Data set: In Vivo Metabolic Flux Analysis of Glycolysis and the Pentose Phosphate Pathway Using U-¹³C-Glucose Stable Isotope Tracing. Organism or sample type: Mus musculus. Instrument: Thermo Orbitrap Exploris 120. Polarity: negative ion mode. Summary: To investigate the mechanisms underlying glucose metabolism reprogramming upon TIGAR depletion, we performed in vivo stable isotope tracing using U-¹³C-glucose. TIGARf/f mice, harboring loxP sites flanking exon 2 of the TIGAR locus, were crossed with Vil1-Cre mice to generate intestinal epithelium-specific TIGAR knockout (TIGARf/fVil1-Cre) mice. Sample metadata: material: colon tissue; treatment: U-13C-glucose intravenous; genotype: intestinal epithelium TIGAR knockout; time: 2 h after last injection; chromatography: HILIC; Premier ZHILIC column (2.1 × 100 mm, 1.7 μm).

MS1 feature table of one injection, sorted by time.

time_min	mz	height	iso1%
1.64	112.9856	2.7e5	-
1.64	85.0295	2.6e5	-
1.64	111.0088	4.3e5	6
1.64	71.0138	4.0e5	6
1.64	118.9269	3.6e5	-
1.65	290.9450	1.4e6	4
1.65	99.0088	9.7e5	-
1.65	129.0194	7.9e5	7
1.65	112.9880	3.8e5	-
1.65	100.0040	2.5e5	-
1.65	142.9986	7.9e5	7
1.65	272.9345	3.1e5	9
1.67	87.0087	3.1e5	8
1.68	72.9931	1.3e6	3
1.68	168.9894	7.1e5	-
1.68	100.0040	5.5e5	4
1.69	288.9294	1.1e6	6
1.69	216.9446	6.6e5	7
1.70	198.9340	6.6e5	7
1.70	89.0244	6.1e5	-
1.70	114.9493	3.4e5	-
1.71	216.8538	1.2e6	-
1.71	142.9986	4.2e5	-
1.71	99.9258	2.8e5	-
1.71	99.0088	7.9e5	8
1.71	118.9269	3.1e5	-
1.73	134.0472	2.5e5	-
1.73	256.0285	1.7e6	12
1.74	159.9392	3.8e5	-
1.74	271.9405	4.1e5	-
1.74	160.9362	3.6e5	-
1.75	134.0472	2.6e5	8
1.75	229.9299	4.4e5	-
1.75	233.8672	2.4e5	-
1.76	118.9269	3.2e5	-
1.77	211.9193	2.7e5	-
1.77	168.9894	6.6e5	-
1.77	114.9493	3.6e5	-
1.78	201.0255	1.6e6	-
1.78	217.0030	1.4e6	-
1.78	218.9583	2.7e5	-
1.79	141.0169	5.9e5	-
1.79	118.9269	3.3e5	-
1.79	194.9059	1.5e6	-
1.79	89.0244	5.2e5	-
1.80	158.9391	2.4e6	-
1.80	201.0255	1.7e6	-
1.80	191.9838	5.9e5	-
1.80	151.0261	5.4e5	-
1.80	114.9493	4.2e5	-
1.81	138.0032	4.8e5	-
1.81	180.0336	6.8e5	9
1.81	134.8948	5.0e5	-
1.82	80.9652	1.5e6	-
1.82	165.0141	8.9e5	-
1.82	420.9356	5.3e5	-
1.82	291.8893	4.0e5	-
1.82	293.8863	2.4e5	-
1.82	419.9380	1.9e6	-
1.82	548.9841	8.7e5	18
1.82	418.9403	8.1e5	-
1.82	194.9058	7.1e5	-
1.82	421.9347	7.0e5	-
1.82	168.9894	6.5e5	-
1.82	108.0203	5.9e5	-
1.82	279.9570	5.5e5	-
1.82	278.9591	5.0e5	8
1.82	445.9593	4.9e5	-
1.82	500.8994	2.5e5	-
1.83	546.9892	1.6e6	-
1.83	244.9330	1.6e6	5
1.83	547.9866	1.0e6	-
1.83	349.0257	7.6e5	9
1.83	262.9435	3.2e5	-
1.83	161.0027	4.6e5	-
1.83	79.9572	4.5e5	-
1.83	431.9901	2.6e5	-
1.83	364.9997	2.6e5	18
1.84	80.9652	2.0e6	-
1.84	407.9459	4.0e5	-
1.84	134.0473	3.1e5	9
1.84	85.0043	2.9e5	-
1.84	337.0337	3.8e5	13
1.84	203.0866	2.9e5	-
1.85	524.0024	5.2e5	18
1.85	315.0518	4.1e5	20
1.85	523.0050	2.4e5	-
1.85	251.9515	1.4e6	14
1.86	419.9980	7.5e5	11
1.86	112.0516	7.0e5	7
1.86	248.9569	7.0e5	-
1.86	89.0244	5.7e5	-
1.86	512.0102	5.3e5	14
1.86	103.0037	4.9e5	-
1.86	326.9882	4.3e5	-
1.86	463.9877	2.5e5	17
1.86	108.0203	2.0e6	6
1.86	152.0232	5.8e5	7
1.86	325.0416	5.1e5	18
1.86	267.9648	3.5e5	9
1.86	341.0154	2.4e5	20
1.87	419.0004	4.1e5	-
1.87	327.9860	6.8e5	12
1.88	114.9493	4.1e5	-
1.89	112.0517	6.8e5	-
1.89	249.0075	3.1e5	12
1.91	201.0255	1.8e6	-
1.91	229.9299	3.2e5	-
1.91	217.0030	1.6e6	-
1.91	160.9355	6.1e5	-
1.91	168.9896	4.7e5	-
1.91	271.9404	3.1e5	-
1.91	117.0557	2.9e5	9
1.91	89.0244	5.6e5	-
1.93	87.0087	1.4e6	-
1.93	283.0684	6.8e5	-
1.93	90.0188	4.6e5	-
1.93	168.9893	5.6e5	7
1.94	99.0087	5.7e5	-
1.95	89.0244	6.3e5	-
1.95	142.9986	5.8e5	-
1.95	443.0354	5.4e5	-
1.95	114.9493	4.7e5	-
1.95	111.0088	2.4e5	-
1.96	87.0087	2.6e6	-
1.96	173.0091	8.2e5	10
1.96	129.0194	4.4e5	-
1.96	366.9986	2.0e6	12
1.96	117.9287	1.6e6	-
1.96	272.0902	1.1e6	18
1.96	90.0188	9.7e5	-
1.96	573.1102	9.0e5	-
1.96	268.0708	7.9e5	-
1.96	271.0870	7.6e5	-
1.96	134.8947	4.9e5	-
1.96	203.9474	3.5e5	-
1.96	377.0714	3.5e5	34
1.96	112.9880	2.9e5	-
1.96	111.0200	2.5e5	-
1.96	538.1644	2.5e5	53
1.96	270.0836	1.3e6	-
1.96	592.0717	1.3e6	23
1.96	135.0312	1.1e6	7
1.96	114.9341	7.1e5	-
1.96	99.0087	6.5e5	7
1.96	591.0739	5.1e5	-
1.96	860.1535	4.7e5	54
1.96	330.0692	3.4e5	19
1.96	859.1547	2.9e5	-
1.96	191.0197	2.6e5	-
1.96	85.0295	2.5e5	-
1.97	557.1361	1.1e6	24
1.97	202.0788	7.7e5	-
1.97	168.9893	6.2e5	-
1.97	384.0120	5.4e5	16
1.97	160.9362	4.5e5	-
1.97	118.9269	3.9e5	-
1.97	803.2351	2.6e5	54
1.97	203.0866	3.5e5	-
1.97	99.9258	3.0e5	-
1.97	134.0472	3.0e5	-
1.97	409.0851	2.9e5	21
1.97	88.0121	2.7e5	-
1.97	574.1139	2.5e5	-
1.98	444.0327	5.4e5	-
1.98	383.0142	2.5e5	-
1.99	349.0765	3.8e5	16
2.00	159.9392	4.9e5	-
2.00	168.9894	5.0e5	-
2.01	201.0255	1.7e6	-
2.01	220.0285	2.5e5	-
2.01	142.9249	2.4e5	-
2.02	118.9269	2.8e5	-
2.03	168.9894	4.7e5	-
2.03	114.9493	3.8e5	-
2.04	159.9392	5.8e5	-
2.05	142.9249	3.0e5	-
2.05	118.9269	3.0e5	-
2.06	142.9249	3.5e5	-
2.07	114.9493	3.7e5	-
2.07	141.0169	7.0e5	-
2.08	271.9404	3.0e5	-
2.10	191.9838	6.5e5	-
2.10	249.0075	3.5e5	13
2.10	141.0169	6.8e5	-
2.10	147.0451	2.8e5	-
2.12	159.9392	7.3e5	-
2.12	118.9269	3.2e5	-
2.13	103.0401	7.0e5	-
2.13	165.0750	4.9e5	-
2.13	150.0421	4.7e5	8
2.14	446.0891	4.0e5	21
2.14	306.0834	3.5e5	14
2.14	99.0087	2.5e5	-
2.14	147.0452	9.5e5	10
2.14	341.0314	1.0e6	14
2.14	265.1479	6.0e5	13
2.14	150.0421	5.0e5	8
2.14	340.0336	3.9e5	-
2.14	299.0210	2.4e5	21
